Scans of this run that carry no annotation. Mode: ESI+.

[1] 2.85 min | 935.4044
123.0416(100);
249.0888(63);
157.1014(22);
179.0829(19);
429.1529(15);
339.1568(13);
83.0101(12);
329.0993(11);
267.0988(10);
83.0487(9)

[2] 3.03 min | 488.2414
351.1074(100);
488.2390(60);
204.0388(14);
352.1133(9)

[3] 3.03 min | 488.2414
292.0937(100);
204.0379(56);
351.1065(22);
203.0298(13);
205.0440(13);
98.0589(12);
171.0645(11);
276.0637(10);
231.0228(10);
264.0775(10)

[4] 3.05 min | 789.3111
445.1472(100);
789.3084(73);
401.1569(19);
385.1617(12);
446.1487(4)

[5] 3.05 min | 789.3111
445.1473(100);
401.1566(22);
341.1721(13);
385.1607(4)

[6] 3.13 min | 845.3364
443.1676(100);
399.1769(29);
845.3342(26);
381.1671(15);
801.3455(8)

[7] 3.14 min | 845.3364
399.1777(100);
443.1677(18);
381.1669(13);
339.1557(5);
321.1453(5)

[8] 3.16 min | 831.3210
429.1523(100);
443.1674(67);
831.3205(52);
381.1676(30);
399.1775(26);
385.1620(22);
787.3288(8);
367.1513(5)

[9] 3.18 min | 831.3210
385.1625(100);
399.1779(75);
429.1517(24);
381.1670(12);
443.1678(11);
367.1511(6);
386.1651(4)

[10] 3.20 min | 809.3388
283.1328(100);
285.1482(43);
269.1170(37);
311.1286(23);
237.1276(19);
255.1380(17);
241.1220(17);
329.1390(17);
239.1422(14);
357.1343(14)

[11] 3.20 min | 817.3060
429.1522(100);
817.3036(41);
385.1620(26);
367.1511(12);
773.3134(5)

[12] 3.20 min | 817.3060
385.1626(100);
429.1522(24);
367.1515(10)

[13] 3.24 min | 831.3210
385.1625(100);
399.1783(69);
429.1522(16);
381.1678(12);
443.1676(10);
367.1515(9);
386.1666(4)

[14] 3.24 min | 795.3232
357.1335(100);
283.1332(63);
301.1428(21);
315.1593(20);
329.1389(20);
285.1492(15);
311.1271(13);
269.1170(7);
361.1642(5);
389.1596(5)

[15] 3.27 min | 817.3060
429.1518(100);
817.3036(58);
385.1619(34);
367.1512(10);
773.3133(5)

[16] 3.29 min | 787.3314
399.1773(100);
341.1717(79);
385.1621(18);
443.1678(11);
381.1668(10);
339.1559(5);
297.1823(4)

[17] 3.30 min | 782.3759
271.1690(100);
782.3734(66);
345.1690(66);
317.1741(40);
403.1748(39);
285.1479(20);
375.1795(17);
371.1475(15);
343.1540(11);
765.3455(11)

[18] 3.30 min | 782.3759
271.1688(100);
317.1747(26);
345.1690(24);
371.1481(24);
285.1478(22);
313.1425(16);
375.1787(14);
343.1534(12);
311.1269(11);
299.1624(10)

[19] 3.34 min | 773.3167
385.1628(100);
429.1525(70);
773.3148(49);
341.1723(16);
367.1518(7);
386.1653(4)

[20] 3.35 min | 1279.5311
385.1620(100);
429.1515(76);
773.3125(48);
341.1716(15);
367.1511(10)

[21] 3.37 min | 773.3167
773.3148(100);
385.1626(15);
429.1522(11);
341.1723(2);
729.3239(2);
367.1514(1);
386.1666(1)

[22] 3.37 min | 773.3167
385.1622(100);
429.1525(67);
773.3149(45);
341.1724(14);
367.1502(6)

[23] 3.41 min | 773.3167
385.1621(100);
773.3141(57);
429.1522(55);
341.1718(18);
367.1511(5)

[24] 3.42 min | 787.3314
385.1623(100);
787.3302(68);
443.1679(35);
399.1777(16);
341.1718(12);
381.1669(11);
386.1648(4)

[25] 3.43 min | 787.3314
341.1723(100);
399.1772(90);
385.1620(33);
443.1673(11);
381.1661(11);
297.1819(5);
339.1563(4)

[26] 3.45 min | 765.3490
271.1697(100);
313.1428(65);
285.1482(45);
375.1792(24);
371.1491(19);
311.1280(19);
343.1534(14);
239.1431(14);
257.1532(11);
211.1476(11)

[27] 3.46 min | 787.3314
385.1627(100);
787.3301(76);
443.1672(45);
399.1773(16);
341.1725(15);
381.1665(12)

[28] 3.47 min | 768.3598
271.1695(100);
357.1333(90);
313.1432(79);
283.1329(39);
345.1702(22);
317.1740(20);
301.1431(18);
285.1483(18);
315.1593(17);
329.1390(17)

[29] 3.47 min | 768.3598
283.1325(100);
239.1432(89);
285.1483(81);
271.1688(76);
313.1436(72);
211.1478(59);
269.1160(49);
197.1322(37);
225.1270(36);
357.1328(30)

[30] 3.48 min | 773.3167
385.1620(100);
773.3136(85);
429.1516(53);
341.1724(13);
367.1507(6);
729.3227(5)

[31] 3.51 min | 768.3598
271.1691(100);
313.1429(68);
357.1329(67);
283.1314(48);
345.1683(25);
389.1602(17);
285.1477(17);
299.1629(16);
329.1389(13);
317.1748(13)

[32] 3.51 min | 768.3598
285.1477(100);
239.1429(70);
271.1678(69);
283.1324(63);
313.1443(60);
211.1476(58);
357.1337(38);
269.1172(34);
267.1364(24);
271.1322(23)

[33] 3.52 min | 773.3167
385.1626(100);
773.3152(77);
429.1523(47);
341.1725(13);
367.1521(8);
386.1651(7)

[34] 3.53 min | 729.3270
385.1624(100);
729.3250(45);
341.1723(21)

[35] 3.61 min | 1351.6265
385.1621(100);
729.3244(93);
341.1715(23);
685.3342(11);
641.3419(6);
730.3265(5)

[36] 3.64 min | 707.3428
271.1692(100);
345.1693(61);
317.1753(47);
707.3422(35);
313.1437(9);
239.1427(9);
257.1534(8);
679.3456(4)

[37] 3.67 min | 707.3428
271.1688(100);
707.3425(76);
365.2293(57);
345.1699(54);
313.1438(45);
317.1743(31);
239.1434(10);
299.1649(9);
272.1731(7);
285.1473(5)

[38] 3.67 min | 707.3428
271.1693(100);
313.1435(51);
365.2299(36);
345.1696(14);
299.1640(13);
239.1433(12);
317.1756(10);
211.1478(10);
285.1494(8);
327.1589(7)

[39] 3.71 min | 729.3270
385.1636(100);
729.3268(89);
341.1726(26);
386.1666(4)

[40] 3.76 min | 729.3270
385.1626(100);
729.3264(79);
341.1722(24);
386.1656(5)

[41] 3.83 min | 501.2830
251.1046(100);
269.1146(44);
357.1667(29);
207.1142(9);
225.1241(9)

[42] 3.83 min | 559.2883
327.1565(100);
249.0885(40);
179.0827(32);
111.0412(30);
355.1519(19);
267.0988(18);
83.0098(15);
559.2866(14);
267.1328(6);
239.1039(5)

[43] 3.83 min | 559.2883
249.0883(100);
179.0825(74);
111.0410(69);
83.0098(46);
157.1005(40);
327.1559(18);
267.0979(10);
111.0042(9);
239.1047(6);
355.1503(6)

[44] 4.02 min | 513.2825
251.1041(100);
269.1140(52);
369.1663(45);
513.2847(14);
83.0487(12);
291.1211(8);
123.0397(8);
207.1141(7);
183.1175(6);
397.2666(6)

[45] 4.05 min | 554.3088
554.3088(100);
417.1748(79);
113.0956(18);
157.1014(12);
412.2082(12);
245.1151(11);
106.0478(8);
201.1487(8);
432.3159(7);
364.1743(5)

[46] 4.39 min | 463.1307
281.0511(100);
223.0635(66);
207.0320(24);
355.0694(22);
149.0440(17);
73.0466(15);
266.9987(13)

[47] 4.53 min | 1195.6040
645.3239(100);
573.2658(59);
1195.5974(29);
646.3285(8)

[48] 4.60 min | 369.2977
189.0259(100);
89.7380(50);
72.2011(19);
45.1702(11);
95.0838(11);
70.5458(9);
127.1904(9);
312.9107(7);
321.4837(4)

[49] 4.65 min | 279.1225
83.0479(100);
122.1051(36);
120.0806(29);
279.1191(28);
149.0230(15);
120.9638(10);
243.1347(9);
83.0717(6);
83.0959(5)

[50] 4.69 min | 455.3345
283.2674(100);
60.0437(97);
93.0682(94);
67.0527(66);
455.3292(58);
295.1362(54);
114.0746(32);
292.2135(21);
283.3258(11);
276.3179(5)

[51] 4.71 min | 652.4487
652.4467(100);
365.2275(18);
366.2326(17);
309.2016(11);
344.2536(8);
177.1652(5);
205.1945(5);
101.0596(4);
310.2071(4);
269.2104(3)

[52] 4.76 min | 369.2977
86.0602(100);
44.0505(98);
369.2991(65);
136.9292(26);
42.9377(11)

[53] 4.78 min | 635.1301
635.1304(100);
617.1129(21);
135.1182(20);
273.1480(17);
205.0412(15);
275.2021(12);
617.3853(10);
631.4973(8);
371.4098(8);
55.0550(7)

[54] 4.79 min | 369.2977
60.0806(100);
120.0869(34);
194.6817(19);
78.2757(12);
198.6617(12);
60.1021(10);
60.1204(6)

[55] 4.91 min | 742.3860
742.3857(100);
474.2897(17);
701.3492(10);
601.5137(5);
473.2833(4);
573.2635(4);
127.1114(3);
347.1081(3);
710.3544(3);
654.3323(2)

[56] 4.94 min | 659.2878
659.2881(100);
159.1184(3);
491.6530(2);
642.5479(1);
491.2044(1);
655.8204(1)

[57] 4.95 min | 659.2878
659.2912(100);
269.0293(39);
572.4177(37);
178.0123(31);
599.3933(31);
549.3766(30);
144.0363(27);
111.1153(25);
123.1144(21);
323.1648(21)

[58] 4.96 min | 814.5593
814.5579(100);
796.5483(24);
184.0726(20);
780.5453(9);
749.4332(2);
778.5385(2);
782.1271(2);
797.5441(2);
778.4681(1);
796.9659(1)

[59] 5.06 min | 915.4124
429.1520(100);
915.4147(76);
465.2607(33);
527.2624(25);
385.1626(18);
483.2728(9);
430.1588(5);
718.6945(5);
509.2516(5);
871.4260(5)

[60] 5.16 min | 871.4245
385.1614(100);
871.4230(58);
527.2596(41);
465.2601(35);
483.2714(26);
341.1708(8);
853.4763(5)

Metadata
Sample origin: Thapsia garganica
Preparation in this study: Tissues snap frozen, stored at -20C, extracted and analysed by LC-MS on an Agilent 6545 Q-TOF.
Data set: Thapsia Chemical Defense
MassIVE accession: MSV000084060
